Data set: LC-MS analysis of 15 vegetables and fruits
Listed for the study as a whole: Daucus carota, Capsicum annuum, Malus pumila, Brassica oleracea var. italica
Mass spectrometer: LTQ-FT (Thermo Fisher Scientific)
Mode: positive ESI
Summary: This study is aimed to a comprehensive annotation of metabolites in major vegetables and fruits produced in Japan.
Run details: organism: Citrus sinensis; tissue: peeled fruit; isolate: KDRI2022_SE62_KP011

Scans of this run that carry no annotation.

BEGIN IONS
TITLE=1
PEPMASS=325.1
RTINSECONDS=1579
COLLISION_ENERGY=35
212.0 3
268.1 100
269.2 20
288.8 7
END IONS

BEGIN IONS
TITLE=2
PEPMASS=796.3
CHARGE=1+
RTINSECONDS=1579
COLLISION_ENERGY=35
288.4 7
309.4 24
324.5 18
357.8 28
400.8 19
416.5 56
437.1 24
450.6 30
629.2 34
643.8 42
665.4 37
674.8 100
705.4 31
706.3 17
707.2 43
721.1 26
761.5 33
END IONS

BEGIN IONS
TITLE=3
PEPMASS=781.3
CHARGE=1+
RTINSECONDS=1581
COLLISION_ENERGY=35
325.1 30
364.6 89
412.4 25
424.3 21
463.2 17
534.5 18
537.5 29
608.5 26
618.3 21
619.3 31
632.1 53
642.4 20
648.2 51
649.1 20
683.7 67
684.9 64
690.3 28
714.5 100
715.3 48
726.2 32
735.3 19
763.4 48
END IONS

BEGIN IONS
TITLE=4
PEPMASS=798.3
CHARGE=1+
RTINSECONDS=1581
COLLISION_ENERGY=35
287.6 30
408.5 9
433.1 6
467.0 36
570.6 52
599.6 16
629.2 100
636.6 14
707.5 14
731.4 12
732.7 22
734.4 41
750.2 39
END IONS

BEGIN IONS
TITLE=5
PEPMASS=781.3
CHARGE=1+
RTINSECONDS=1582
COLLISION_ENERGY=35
328.2 74
372.2 43
420.1 61
440.2 58
444.5 64
503.7 15
538.4 70
546.1 66
548.3 34
607.8 18
620.1 98
621.3 13
631.6 18
650.1 74
689.4 98
691.4 64
763.6 100
764.5 54
END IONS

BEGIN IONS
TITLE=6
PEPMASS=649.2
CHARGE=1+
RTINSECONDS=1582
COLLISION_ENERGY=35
285.1 23
287.1 18
325.2 68
326.9 14
343.3 24
376.3 28
381.5 13
430.1 27
457.4 28
458.9 46
509.4 31
511.4 18
515.3 14
516.3 30
523.2 19
528.8 27
539.1 24
563.0 15
631.0 100
632.4 16
640.7 38
643.0 41
END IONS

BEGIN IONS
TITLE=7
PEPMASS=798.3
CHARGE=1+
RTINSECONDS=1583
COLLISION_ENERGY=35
405.2 19
410.2 24
498.7 19
517.5 9
530.0 20
572.1 60
582.2 54
592.5 26
639.5 100
658.4 17
666.2 8
667.2 8
704.4 33
706.3 88
715.2 44
718.0 39
727.5 26
733.1 91
754.6 18
780.4 10
783.2 8
787.3 68
END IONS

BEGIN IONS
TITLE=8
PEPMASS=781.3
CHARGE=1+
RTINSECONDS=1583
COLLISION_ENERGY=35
288.9 25
307.1 10
313.3 16
327.0 9
342.8 20
394.8 46
424.0 22
458.6 48
517.4 23
559.3 19
614.3 14
633.9 78
646.4 26
648.8 25
649.5 100
724.5 24
726.4 23
761.6 26
762.3 18
763.1 17
768.3 58
781.6 30
END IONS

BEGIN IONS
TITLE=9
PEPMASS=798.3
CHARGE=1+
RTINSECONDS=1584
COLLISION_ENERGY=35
334.1 9
372.4 7
440.1 10
462.0 12
503.6 9
585.7 22
599.8 19
623.4 13
629.9 7
659.7 24
673.2 25
696.0 17
697.0 22
701.7 9
708.0 9
709.6 12
723.1 10
744.1 12
754.9 100
758.9 8
775.1 14
780.4 14
END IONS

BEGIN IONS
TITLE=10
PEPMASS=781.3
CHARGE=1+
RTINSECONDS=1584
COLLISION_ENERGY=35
290.2 12
323.1 21
327.1 8
351.3 23
378.3 10
392.9 7
437.3 23
492.4 29
520.2 10
523.3 22
576.0 18
602.3 13
620.3 65
649.1 11
651.2 25
702.9 28
717.5 17
729.4 22
763.9 39
765.0 100
END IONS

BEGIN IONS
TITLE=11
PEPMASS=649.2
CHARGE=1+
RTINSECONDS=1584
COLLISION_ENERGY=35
249.1 36
255.2 100
260.8 40
285.1 88
306.9 51
324.9 67
326.2 97
327.3 35
459.0 35
486.1 75
499.2 43
508.2 60
520.3 38
521.6 35
550.0 39
560.6 51
585.0 73
606.0 95
610.7 63
631.1 91
631.7 46
640.5 39
END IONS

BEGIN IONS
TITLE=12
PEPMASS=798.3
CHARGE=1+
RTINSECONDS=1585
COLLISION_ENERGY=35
245.2 26
410.4 32
426.3 6
460.0 5
563.3 8
582.4 24
587.1 16
599.8 7
618.4 16
637.0 45
638.2 39
677.2 6
695.4 17
715.3 23
721.8 28
724.2 59
730.5 17
740.0 13
756.0 30
763.7 15
781.2 100
END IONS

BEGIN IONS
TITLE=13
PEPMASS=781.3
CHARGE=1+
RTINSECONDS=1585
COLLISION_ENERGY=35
385.4 40
534.0 13
576.4 49
584.6 18
593.1 37
602.3 28
607.9 24
626.0 33
635.0 12
635.8 57
649.8 100
650.6 14
689.1 21
707.1 44
727.3 33
728.5 14
763.4 74
764.3 61
END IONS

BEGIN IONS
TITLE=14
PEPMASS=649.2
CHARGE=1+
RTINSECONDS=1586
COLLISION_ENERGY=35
285.0 40
307.4 24
309.0 46
325.1 34
326.5 48
334.8 21
365.1 65
380.8 22
456.5 22
471.5 70
474.9 76
487.1 78
498.9 36
502.2 25
516.8 56
522.1 43
526.4 21
533.4 24
546.4 39
567.8 24
613.0 37
631.2 100
END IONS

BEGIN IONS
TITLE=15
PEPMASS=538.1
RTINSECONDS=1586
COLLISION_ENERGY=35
231.0 6
306.0 11
317.1 5
334.1 100
409.1 73
520.2 12
END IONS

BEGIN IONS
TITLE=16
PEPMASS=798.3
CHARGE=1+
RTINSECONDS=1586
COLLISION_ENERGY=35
295.1 17
385.2 9
394.2 11
410.2 43
495.2 6
545.0 19
547.2 19
572.3 100
607.1 13
625.4 4
667.4 85
696.5 26
699.3 29
711.3 33
723.1 67
724.2 42
735.4 6
763.3 21
781.6 18
787.4 10
END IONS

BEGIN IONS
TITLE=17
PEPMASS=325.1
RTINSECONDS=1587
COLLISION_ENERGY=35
268.1 100
269.2 19
288.8 8
END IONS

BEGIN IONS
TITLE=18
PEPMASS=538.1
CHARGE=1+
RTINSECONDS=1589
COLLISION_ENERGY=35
231.0 5
306.2 10
317.1 5
334.0 100
409.1 66
520.2 13
END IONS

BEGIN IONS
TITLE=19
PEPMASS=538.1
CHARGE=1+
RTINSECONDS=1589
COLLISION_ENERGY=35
231.0 6
232.0 4
306.1 9
307.0 10
317.0 4
318.1 5
334.0 73
335.0 100
409.1 44
410.2 80
521.2 19
END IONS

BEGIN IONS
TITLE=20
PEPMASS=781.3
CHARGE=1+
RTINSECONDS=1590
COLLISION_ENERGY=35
313.3 21
363.3 88
422.2 7
459.2 34
542.8 22
586.0 22
593.3 27
601.9 21
603.4 21
609.1 24
648.4 54
650.8 14
668.5 15
687.2 21
693.5 25
699.3 60
708.4 75
724.6 100
742.6 97
746.2 14
764.4 86
765.4 33
END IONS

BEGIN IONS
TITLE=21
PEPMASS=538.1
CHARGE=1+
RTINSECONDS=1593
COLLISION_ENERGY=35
231.0 8
232.0 3
306.0 9
307.0 12
318.1 5
334.0 86
335.1 100
409.1 47
410.1 87
520.2 4
521.2 21
END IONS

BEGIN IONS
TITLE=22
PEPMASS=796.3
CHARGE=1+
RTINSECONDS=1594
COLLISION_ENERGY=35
228.1 35
366.2 15
402.3 100
476.8 19
482.0 87
496.9 13
498.2 18
532.7 40
535.3 13
562.1 44
629.0 37
630.5 65
634.3 37
646.4 13
663.7 33
664.3 36
674.3 30
690.1 17
760.6 41
763.7 14
777.4 45
778.5 14
END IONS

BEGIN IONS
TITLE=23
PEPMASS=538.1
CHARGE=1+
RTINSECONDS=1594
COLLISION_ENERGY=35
231.1 5
233.0 3
308.1 13
319.1 5
334.0 21
335.1 30
336.1 100
409.1 8
410.3 29
411.2 77
521.2 3
522.3 16
END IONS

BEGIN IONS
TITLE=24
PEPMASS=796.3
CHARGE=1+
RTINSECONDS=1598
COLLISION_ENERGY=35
268.5 8
365.2 40
402.7 23
443.9 16
496.5 32
543.0 7
548.3 13
592.4 7
622.1 16
628.5 32
633.9 100
645.7 53
651.9 10
664.3 30
709.2 24
712.0 11
741.1 8
760.6 33
767.7 12
777.2 48
778.1 42
779.4 8
END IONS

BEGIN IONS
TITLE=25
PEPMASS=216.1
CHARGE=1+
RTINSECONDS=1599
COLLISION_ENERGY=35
125.9 27
198.0 100
END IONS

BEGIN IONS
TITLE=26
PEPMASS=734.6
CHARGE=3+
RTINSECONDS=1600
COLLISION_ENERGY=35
641.6 7
647.6 30
648.4 8
653.7 100
680.3 8
685.9 14
686.8 8
691.8 14
692.5 11
693.7 9
699.9 9
706.0 16
708.5 11
714.1 12
717.0 18
720.2 9
723.0 68
723.6 22
920.3 8
929.3 15
970.9 6
1028.4 8
END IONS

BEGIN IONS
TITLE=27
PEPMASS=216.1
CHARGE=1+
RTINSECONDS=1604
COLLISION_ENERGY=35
125.9 26
198.0 100
END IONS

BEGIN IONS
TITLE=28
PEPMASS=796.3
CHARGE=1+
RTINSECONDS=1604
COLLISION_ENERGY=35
306.5 18
335.2 17
343.0 18
345.0 47
364.5 25
365.3 19
391.3 24
492.6 18
527.2 43
592.9 19
616.2 31
625.2 36
627.5 26
628.4 77
632.3 39
634.4 100
709.4 41
735.9 43
760.3 50
761.4 73
767.4 77
778.3 34
END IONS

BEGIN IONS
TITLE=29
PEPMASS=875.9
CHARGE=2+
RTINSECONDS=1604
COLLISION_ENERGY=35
611.9 10
659.9 5
678.1 48
744.0 92
810.1 100
1142.5 4
1274.6 5
1354.8 4
1486.7 5
1538.6 4
END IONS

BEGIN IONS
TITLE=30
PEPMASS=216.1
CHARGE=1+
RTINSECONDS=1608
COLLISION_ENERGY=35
126.0 30
198.0 100
END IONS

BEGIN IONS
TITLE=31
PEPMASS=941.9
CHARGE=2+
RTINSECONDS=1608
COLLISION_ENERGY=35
611.8 5
612.4 5
678.1 45
743.9 52
744.6 32
810.1 100
811.0 4
876.1 84
876.9 5
1274.6 4
1354.8 4
1486.7 4
END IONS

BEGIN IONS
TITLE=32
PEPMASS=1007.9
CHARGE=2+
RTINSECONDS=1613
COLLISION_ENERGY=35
612.0 5
678.1 32
744.1 61
810.2 72
876.1 100
942.2 84
1354.7 4
1486.7 4
1618.8 3
END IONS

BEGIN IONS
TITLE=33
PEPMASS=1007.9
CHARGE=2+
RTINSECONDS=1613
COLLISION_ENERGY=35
612.0 6
677.9 30
743.9 58
809.9 59
810.5 6
876.0 100
942.0 66
1354.6 5
1486.7 5
1618.6 7
1803.0 3
END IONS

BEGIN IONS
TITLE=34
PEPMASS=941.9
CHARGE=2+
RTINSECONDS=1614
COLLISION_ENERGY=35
612.0 9
677.9 31
678.6 4
743.9 64
744.5 11
809.9 84
810.6 12
876.0 100
1354.7 3
1486.7 6
1538.6 3
1618.7 4
1670.8 4
END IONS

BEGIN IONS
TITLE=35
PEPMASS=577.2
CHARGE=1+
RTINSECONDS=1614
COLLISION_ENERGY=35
252.1 27
253.2 7
274.0 60
286.2 7
291.9 18
396.5 7
414.1 75
415.2 17
428.7 5
461.4 6
471.1 7
479.3 5
501.3 6
516.3 11
522.2 17
533.7 10
540.3 35
541.2 15
553.3 7
558.3 100
559.3 47
560.5 4
END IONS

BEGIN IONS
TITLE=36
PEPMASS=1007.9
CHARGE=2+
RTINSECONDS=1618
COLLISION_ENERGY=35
612.0 11
677.9 32
744.0 64
809.9 81
810.6 4
875.9 100
876.6 6
942.0 86
1354.7 6
1486.7 6
1618.8 5
1802.9 4
END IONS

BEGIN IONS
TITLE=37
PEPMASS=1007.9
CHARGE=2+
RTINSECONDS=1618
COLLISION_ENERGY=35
611.9 7
678.0 35
744.1 55
810.1 71
876.1 100
942.1 83
1486.7 3
1618.7 3
END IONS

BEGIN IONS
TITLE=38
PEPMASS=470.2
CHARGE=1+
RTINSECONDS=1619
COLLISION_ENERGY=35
139.0 4
151.9 73
156.9 3
244.1 3
255.1 4
260.2 4
283.0 11
301.1 6
308.2 5
314.2 4
337.3 5
434.2 37
452.3 100
END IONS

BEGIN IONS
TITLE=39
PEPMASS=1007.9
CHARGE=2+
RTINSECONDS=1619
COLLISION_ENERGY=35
612.2 12
678.1 49
679.0 5
744.2 68
745.0 9
810.2 89
811.0 14
875.9 63
876.6 86
942.2 100
943.0 23
1354.6 4
1486.6 4
1487.7 4
1619.7 3
END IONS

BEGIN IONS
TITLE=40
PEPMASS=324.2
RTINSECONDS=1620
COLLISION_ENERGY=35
212.1 3
268.1 100
END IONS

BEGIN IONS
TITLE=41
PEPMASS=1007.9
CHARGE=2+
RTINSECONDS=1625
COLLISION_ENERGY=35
611.9 10
660.1 4
678.1 31
726.1 3
744.1 62
765.1 4
810.1 92
876.1 100
942.2 86
943.1 3
1355.2 4
1486.7 4
1618.7 3
1670.7 3
END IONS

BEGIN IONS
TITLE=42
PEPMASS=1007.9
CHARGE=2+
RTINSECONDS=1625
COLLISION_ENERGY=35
611.9 7
668.3 4
677.9 21
726.0 5
743.9 63
810.0 73
875.2 3
876.0 100
941.9 64
942.6 13
1142.4 4
1354.5 5
1486.5 8
1618.7 8
END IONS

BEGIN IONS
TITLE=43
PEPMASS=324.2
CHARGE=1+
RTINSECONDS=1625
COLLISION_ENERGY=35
212.1 3
268.1 100
END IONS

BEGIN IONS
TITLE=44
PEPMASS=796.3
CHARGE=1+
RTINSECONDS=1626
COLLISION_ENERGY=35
365.4 8
371.0 6
403.5 10
460.6 7
486.1 15
513.4 4
532.0 30
597.4 49
615.9 9
634.2 10
646.3 6
663.4 45
664.7 19
707.7 16
723.4 8
726.3 32
729.6 100
737.6 10
760.4 14
766.4 65
778.4 15
782.8 5
END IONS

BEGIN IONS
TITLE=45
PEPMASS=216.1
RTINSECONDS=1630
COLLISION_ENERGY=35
125.9 26
198.0 100
END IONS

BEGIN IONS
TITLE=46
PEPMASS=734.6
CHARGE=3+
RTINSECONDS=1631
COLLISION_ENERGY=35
647.7 22
653.6 100
679.9 8
683.9 16
685.6 12
686.2 17
691.6 26
692.2 41
694.1 12
705.8 16
711.2 10
714.4 9
717.1 30
720.9 9
723.0 100
920.2 14
928.8 23
929.7 47
979.6 30
1028.4 19
1036.9 14
1037.6 26
END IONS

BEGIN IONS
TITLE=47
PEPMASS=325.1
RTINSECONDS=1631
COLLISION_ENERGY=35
212.2 3
268.1 100
269.2 18
288.8 9
307.1 3
END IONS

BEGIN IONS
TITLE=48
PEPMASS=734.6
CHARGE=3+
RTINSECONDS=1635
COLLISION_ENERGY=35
647.7 19
653.6 100
684.1 25
686.0 20
692.0 52
714.4 10
717.2 18
720.0 9
721.0 9
722.8 48
723.5 31
920.2 14
921.1 14
929.1 34
930.1 14
970.7 9
979.7 28
980.5 9
1028.3 13
1029.2 9
1036.9 17
1037.8 28
END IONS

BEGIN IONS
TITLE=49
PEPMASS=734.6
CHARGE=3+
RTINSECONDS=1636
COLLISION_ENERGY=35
596.8 8
619.9 10
647.8 23
653.6 100
680.2 10
684.1 30
685.9 30
688.0 9
691.8 61
705.7 10
708.6 10
714.0 9
714.8 13
717.0 19
723.0 100
799.6 8
920.3 18
929.1 49
971.1 11
979.7 41
1028.4 20
1037.2 50
END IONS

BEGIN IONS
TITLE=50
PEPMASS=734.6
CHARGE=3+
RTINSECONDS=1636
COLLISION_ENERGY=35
619.9 14
647.4 13
648.1 12
653.5 100
654.2 34
684.0 36
685.8 27
692.1 77
706.1 19
714.1 12
717.1 23
722.7 50
723.4 52
920.3 16
929.1 37
929.9 13
979.6 36
980.6 17
985.1 17
1028.2 17
1037.2 41
1038.2 21
END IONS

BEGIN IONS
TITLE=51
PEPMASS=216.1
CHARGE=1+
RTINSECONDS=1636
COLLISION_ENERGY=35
125.9 29
198.0 100
END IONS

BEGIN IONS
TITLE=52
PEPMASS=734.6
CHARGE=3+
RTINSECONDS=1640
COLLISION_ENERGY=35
647.6 26
653.5 100
654.3 38
683.8 27
684.5 23
686.0 16
691.8 51
692.5 32
714.0 18
717.3 33
722.9 62
723.6 52
894.9 18
920.6 16
929.2 44
930.2 15
976.6 17
979.7 36
980.6 15
1028.9 27
1036.9 25
1037.6 56
END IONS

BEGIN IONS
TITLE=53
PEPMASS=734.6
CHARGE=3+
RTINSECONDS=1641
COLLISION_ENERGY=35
647.7 24
653.5 100
680.2 9
684.1 46
685.9 34
691.9 63
699.9 9
705.9 14
708.2 11
714.5 12
717.1 24
722.7 30
723.4 40
920.3 11
929.2 39
970.9 9
977.1 10
979.7 30
1028.2 11
1029.1 10
1036.9 26
1037.7 34
END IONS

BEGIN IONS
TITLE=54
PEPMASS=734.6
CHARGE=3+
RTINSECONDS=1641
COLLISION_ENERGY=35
647.5 15
648.2 13
653.8 100
683.9 35
684.7 20
685.8 16
691.6 29
692.3 41
700.0 12
705.8 12
706.7 12
714.4 16
717.2 30
723.1 85
724.0 13
920.4 18
929.2 41
930.1 12
979.8 34
980.6 13
1037.3 44
1038.2 14
END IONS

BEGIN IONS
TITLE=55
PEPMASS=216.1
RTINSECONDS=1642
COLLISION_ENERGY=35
125.9 29
198.0 100
END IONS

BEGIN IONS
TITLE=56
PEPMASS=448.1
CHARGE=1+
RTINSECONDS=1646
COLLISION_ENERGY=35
250.2 7
268.1 94
286.1 100
430.2 70
END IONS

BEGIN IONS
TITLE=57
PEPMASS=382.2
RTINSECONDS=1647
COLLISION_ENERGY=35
220.1 15
253.0 9
328.3 6
346.1 6
364.2 100
END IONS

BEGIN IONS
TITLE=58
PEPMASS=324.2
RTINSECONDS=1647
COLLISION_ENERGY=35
212.0 4
268.2 100
306.1 4
END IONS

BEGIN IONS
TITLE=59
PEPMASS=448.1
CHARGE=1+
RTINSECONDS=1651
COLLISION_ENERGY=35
250.1 9
268.0 86
286.1 100
430.1 70
END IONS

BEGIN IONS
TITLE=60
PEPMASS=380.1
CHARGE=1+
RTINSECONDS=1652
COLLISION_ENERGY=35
220.1 15
235.9 5
253.1 10
328.2 6
346.2 4
364.1 100
372.7 3
END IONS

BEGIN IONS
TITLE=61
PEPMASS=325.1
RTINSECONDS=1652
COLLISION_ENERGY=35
212.0 4
268.1 100
269.2 18
288.9 6
END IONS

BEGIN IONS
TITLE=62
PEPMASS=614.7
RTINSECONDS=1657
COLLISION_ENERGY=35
238.1 11
314.2 46
323.2 13
352.2 13
363.7 15
373.2 12
407.6 13
414.1 14
418.2 12
444.2 14
453.2 24
467.2 17
468.3 17
486.1 23
489.2 16
529.7 27
536.0 12
551.2 13
584.5 10
596.3 75
597.4 100
602.5 60
END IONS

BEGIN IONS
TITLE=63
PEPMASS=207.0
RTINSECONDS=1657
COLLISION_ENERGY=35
88.9 14
133.0 26
145.0 16
147.0 6
151.0 55
161.0 27
165.0 4
174.9 12
177.0 4
179.1 11
188.9 100
END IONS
